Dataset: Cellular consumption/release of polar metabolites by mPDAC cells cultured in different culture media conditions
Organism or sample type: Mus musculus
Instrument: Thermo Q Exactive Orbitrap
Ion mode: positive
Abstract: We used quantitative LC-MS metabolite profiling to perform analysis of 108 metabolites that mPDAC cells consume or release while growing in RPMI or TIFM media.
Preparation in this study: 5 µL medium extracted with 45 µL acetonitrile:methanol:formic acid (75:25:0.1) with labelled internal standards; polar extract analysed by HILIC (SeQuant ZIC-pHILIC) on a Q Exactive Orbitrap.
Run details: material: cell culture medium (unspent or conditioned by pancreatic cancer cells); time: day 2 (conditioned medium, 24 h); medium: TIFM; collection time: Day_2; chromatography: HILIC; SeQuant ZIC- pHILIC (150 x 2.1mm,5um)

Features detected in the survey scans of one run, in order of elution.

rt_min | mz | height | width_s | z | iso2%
7.40 | 178.123 | 3.4e5 | 31 | 1 | -
7.40 | 138.095 | 2.2e5 | 12 | - | -
7.40 | 292.151 | 1.9e5 | 10 | - | -
7.40 | 167.113 | 1.2e5 | 16 | - | -
7.40 | 268.151 | 1.1e5 | 12 | - | -
7.40 | 302.148 | 8.3e4 | 48 | - | -
7.40 | 151.036 | 7.5e4 | 17 | - | -
7.40 | 155.046 | 7.1e4 | 23 | - | -
7.40 | 192.062 | 6.9e4 | 12 | - | -
7.40 | 284.198 | 5.3e4 | 7 | - | -
7.40 | 122.082 | 3.8e4 | 10 | - | -
7.42 | 172.072 | 1.4e5 | 11 | - | -
7.42 | 226.083 | 1.0e5 | 11 | - | -
7.42 | 302.276 | 9.5e4 | 24 | - | -
7.42 | 169.098 | 4.9e4 | 19 | - | -
7.42 | 175.108 | 4.8e4 | 23 | - | -
7.42 | 206.128 | 4.8e4 | 12 | - | -
7.42 | 252.096 | 4.6e4 | 5 | - | -
7.42 | 318.156 | 4.2e4 | 11 | - | -
7.44 | 261.122 | 3.5e5 | 56 | - | -
7.44 | 174.039 | 3.4e5 | 12 | - | -
7.44 | 179.056 | 1.8e5 | 12 | - | -
7.44 | 209.114 | 1.7e5 | 8 | - | -
7.44 | 301.172 | 1.1e5 | 17 | - | -
7.44 | 179.049 | 8.2e4 | 12 | - | -
7.44 | 161.093 | 6.8e4 | 16 | - | -
7.44 | 369.178 | 6.6e4 | 8 | - | -
7.44 | 232.119 | 5.4e4 | 8 | - | -
7.44 | 140.119 | 5.4e4 | 20 | - | -
7.44 | 276.158 | 5.2e4 | 14 | - | -
7.44 | 234.088 | 5.1e4 | 6 | - | -
7.44 | 246.171 | 5.1e4 | 10 | - | -
7.44 | 171.105 | 4.6e4 | 14 | - | -
7.44 | 260.137 | 4.5e4 | 8 | - | -
7.44 | 504.862 | 4.0e4 | 8 | - | -
7.46 | 157.074 | 9.4e5 | 16 | - | -
7.46 | 152.102 | 2.8e5 | 8 | - | -
7.46 | 161.074 | 2.6e5 | 8 | - | -
7.46 | 342.203 | 1.2e5 | 56 | - | -
7.46 | 223.150 | 9.1e4 | 14 | - | -
7.46 | 316.191 | 8.8e4 | 23 | - | -
7.46 | 228.099 | 8.4e4 | 11 | - | -
7.46 | 215.066 | 8.0e4 | 11 | - | -
7.46 | 255.121 | 7.0e4 | 13 | - | -
7.46 | 98.072 | 5.3e4 | 11 | - | -
7.46 | 79.990 | 4.4e4 | 6 | - | -
7.48 | 134.091 | 7.7e4 | 8 | - | -
7.48 | 192.112 | 4.0e4 | 8 | - | -
7.50 | 184.072 | 6.3e5 | 11 | 1 | -
7.50 | 104.067 | 1.0e5 | 12 | - | -
7.50 | 181.100 | 7.3e4 | 10 | - | -
7.50 | 522.874 | 7.1e4 | 36 | - | -
7.50 | 226.141 | 5.3e4 | 8 | - | -
7.52 | 137.083 | 1.4e5 | 34 | - | -
7.52 | 162.078 | 9.8e4 | 13 | - | -
7.52 | 346.195 | 7.8e4 | 13 | - | -
7.52 | 104.076 | 4.3e4 | 10 | - | -
7.54 | 72.081 | 6.8e5 | 4 | - | -
7.54 | 157.061 | 1.2e5 | 19 | - | -
7.54 | 76.076 | 5.8e4 | 18 | - | -
7.54 | 106.075 | 5.3e4 | 24 | - | -
7.54 | 154.087 | 4.8e4 | 16 | - | -
7.54 | 234.918 | 4.6e4 | 12 | - | -
7.54 | 138.067 | 3.8e4 | 7 | - | -
7.56 | 283.073 | 2.5e5 | 11 | - | -
7.56 | 131.084 | 1.0e5 | 4 | - | -
7.56 | 119.084 | 8.8e4 | 6 | - | -
7.56 | 354.337 | 8.3e4 | 28 | - | -
7.56 | 399.892 | 6.5e4 | 13 | - | -
7.56 | 144.928 | 4.2e4 | 18 | - | -
7.58 | 243.080 | 2.9e5 | 11 | - | -
7.58 | 424.026 | 1.0e5 | 11 | - | -
7.58 | 170.129 | 9.9e4 | 23 | - | -
7.58 | 82.048 | 8.3e4 | 6 | - | -
7.58 | 352.322 | 4.5e4 | 11 | - | -
7.60 | 130.093 | 2.9e5 | 14 | - | -
7.60 | 378.170 | 2.0e5 | 8 | - | -
7.60 | 247.149 | 1.8e5 | 11 | - | -
7.60 | 131.084 | 1.5e5 | 10 | - | -
7.60 | 236.145 | 1.5e5 | 18 | - | -
7.60 | 130.098 | 9.5e4 | 6 | - | -
7.60 | 107.674 | 8.8e4 | 13 | - | -
7.60 | 444.895 | 8.2e4 | 35 | - | -
7.60 | 215.103 | 8.1e4 | 19 | - | -
7.60 | 130.074 | 6.8e4 | 14 | - | -
7.60 | 201.053 | 6.0e4 | 6 | - | -
7.60 | 267.164 | 5.6e4 | 6 | - | -
7.60 | 275.104 | 4.5e4 | 12 | - | -
7.62 | 264.156 | 6.2e5 | 12 | - | -
7.62 | 158.154 | 4.8e5 | 48 | - | -
7.62 | 195.135 | 2.0e5 | 16 | - | -
7.62 | 244.118 | 1.7e5 | 18 | - | -
7.62 | 150.113 | 1.5e5 | 63 | - | -
7.62 | 129.103 | 1.5e5 | 23 | - | -
7.62 | 322.911 | 1.4e5 | 43 | - | -
7.62 | 135.103 | 9.9e4 | 12 | - | -
7.62 | 589.194 | 9.9e4 | 14 | - | -
7.62 | 286.153 | 8.4e4 | 7 | - | -
7.62 | 180.045 | 7.5e4 | 10 | - | -
7.62 | 396.917 | 5.4e4 | 24 | - | -
7.62 | 268.105 | 5.0e4 | 31 | - | -
7.64 | 170.093 | 7.8e5 | 13 | 1 | -
7.64 | 84.081 | 3.9e5 | 14 | - | -
7.64 | 280.166 | 2.3e5 | 66 | - | -
7.64 | 196.064 | 2.3e5 | 17 | - | -
7.64 | 368.219 | 1.5e5 | 11 | - | -
7.64 | 177.116 | 1.2e5 | 11 | - | -
7.64 | 162.097 | 1.1e5 | 35 | - | -
7.64 | 182.132 | 9.3e4 | 12 | - | -
7.64 | 350.416 | 8.4e4 | 16 | - | -
7.64 | 159.555 | 6.8e4 | 19 | - | -
7.64 | 380.338 | 5.6e4 | 16 | - | -
7.64 | 109.809 | 5.5e4 | 10 | - | -
7.64 | 541.361 | 5.4e4 | 16 | - | -
7.64 | 119.963 | 5.2e4 | 8 | - | -
7.66 | 341.175 | 2.2e5 | 8 | - | -
7.66 | 134.082 | 1.5e5 | 42 | - | -
7.66 | 202.043 | 1.4e5 | 14 | - | -
7.66 | 227.115 | 1.3e5 | 17 | - | -
7.66 | 383.218 | 1.1e5 | 20 | - | -
7.66 | 164.130 | 1.0e5 | 12 | - | -
7.66 | 616.177 | 9.7e4 | 10 | - | -
7.66 | 117.066 | 9.4e4 | 24 | - | -
7.66 | 335.004 | 9.3e4 | 7 | - | -
7.66 | 189.149 | 7.7e4 | 13 | - | -
7.66 | 500.297 | 7.3e4 | 10 | - | -
7.66 | 464.216 | 7.1e4 | 10 | - | -
7.66 | 125.108 | 6.7e4 | 19 | - | -
7.66 | 177.070 | 6.6e4 | 20 | - | -
7.66 | 239.149 | 6.0e4 | 7 | - | -
7.66 | 115.618 | 5.4e4 | 12 | - | -
7.66 | 133.073 | 5.1e4 | 39 | - | -
7.66 | 260.797 | 5.1e4 | 10 | - | -
7.66 | 275.278 | 4.2e4 | 16 | - | -
7.68 | 146.981 | 5.1e5 | 130 | - | -
7.68 | 261.145 | 4.8e5 | 14 | 1 | -
7.68 | 294.600 | 3.8e5 | 13 | 2 | -
7.68 | 588.192 | 3.7e5 | 11 | - | -
7.68 | 166.073 | 2.0e5 | 19 | - | -
7.68 | 130.100 | 1.9e5 | 6 | - | -
7.68 | 295.130 | 1.8e5 | 12 | - | -
7.68 | 265.102 | 1.8e5 | 16 | - | -
7.68 | 637.997 | 1.7e5 | 20 | - | -
7.68 | 254.125 | 1.4e5 | 14 | - | -
7.68 | 411.287 | 1.1e5 | 12 | - | -
7.68 | 680.480 | 1.0e5 | 13 | - | -
7.68 | 130.075 | 9.6e4 | 7 | - | -
7.68 | 200.129 | 7.6e4 | 44 | - | -
7.68 | 85.206 | 7.4e4 | 14 | - | -
7.68 | 250.989 | 7.3e4 | 16 | - | -
7.68 | 508.365 | 6.8e4 | 8 | - | -
7.68 | 130.106 | 6.6e4 | 13 | - | -
7.68 | 246.171 | 6.0e4 | 14 | - | -
7.68 | 411.561 | 5.3e4 | 14 | - | -
7.68 | 121.901 | 5.3e4 | 14 | - | -
7.68 | 125.920 | 5.2e4 | 8 | - | -
7.68 | 102.889 | 4.6e4 | 14 | - | -
7.68 | 98.819 | 4.2e4 | 8 | - | -
7.68 | 175.002 | 4.2e4 | 18 | - | -
7.68 | 86.420 | 3.9e4 | 6 | - | -
7.70 | 356.219 | 6.4e5 | 14 | 1 | -
7.70 | 76.094 | 2.8e5 | 8 | - | -
7.70 | 162.051 | 2.2e5 | 13 | - | -
7.70 | 130.072 | 1.7e5 | 10 | - | -
7.70 | 243.120 | 1.1e5 | 13 | - | -
7.70 | 865.307 | 1.0e5 | 17 | - | -
7.70 | 96.081 | 9.3e4 | 12 | - | -
7.70 | 294.448 | 8.8e4 | 17 | - | -
7.70 | 523.458 | 8.4e4 | 16 | - | -
7.70 | 586.862 | 7.0e4 | 19 | - | -
7.70 | 156.139 | 6.9e4 | 26 | - | -
7.70 | 167.036 | 6.7e4 | 10 | - | -
7.70 | 206.236 | 6.4e4 | 11 | - | -
7.70 | 600.851 | 6.3e4 | 13 | - | -
7.70 | 500.891 | 5.9e4 | 22 | - | -
7.70 | 256.783 | 5.5e4 | 19 | - | -
7.70 | 158.611 | 5.4e4 | 11 | - | -
7.70 | 137.989 | 5.3e4 | 10 | - | -
7.70 | 94.785 | 5.2e4 | 11 | - | -
7.70 | 81.207 | 5.1e4 | 10 | - | -
7.70 | 149.337 | 5.0e4 | 12 | - | -
7.70 | 320.606 | 4.8e4 | 11 | - | -
7.72 | 144.102 | 5.9e5 | 12 | - | -
7.72 | 329.175 | 5.5e5 | 12 | 1 | -
7.72 | 119.084 | 5.0e5 | 13 | - | -
7.72 | 212.106 | 3.0e5 | 16 | - | -
7.72 | 250.115 | 3.0e5 | 8 | - | -
7.72 | 122.100 | 1.7e5 | 8 | - | -
7.72 | 360.199 | 1.4e5 | 11 | - | -
7.72 | 213.095 | 1.4e5 | 16 | - | -
7.72 | 226.181 | 1.2e5 | 26 | - | -
7.72 | 339.177 | 1.2e5 | 10 | - | -
7.72 | 168.069 | 9.6e4 | 17 | - | -
7.72 | 212.112 | 8.7e4 | 8 | - | -
7.72 | 88.810 | 5.1e4 | 7 | - | -
7.72 | 146.061 | 4.4e4 | 12 | - | -
7.72 | 408.369 | 3.9e4 | 8 | - | -
7.74 | 118.090 | 8.0e5 | 16 | - | -
7.74 | 118.072 | 3.2e5 | 8 | - | -
7.74 | 455.422 | 2.4e5 | 14 | 1 | -
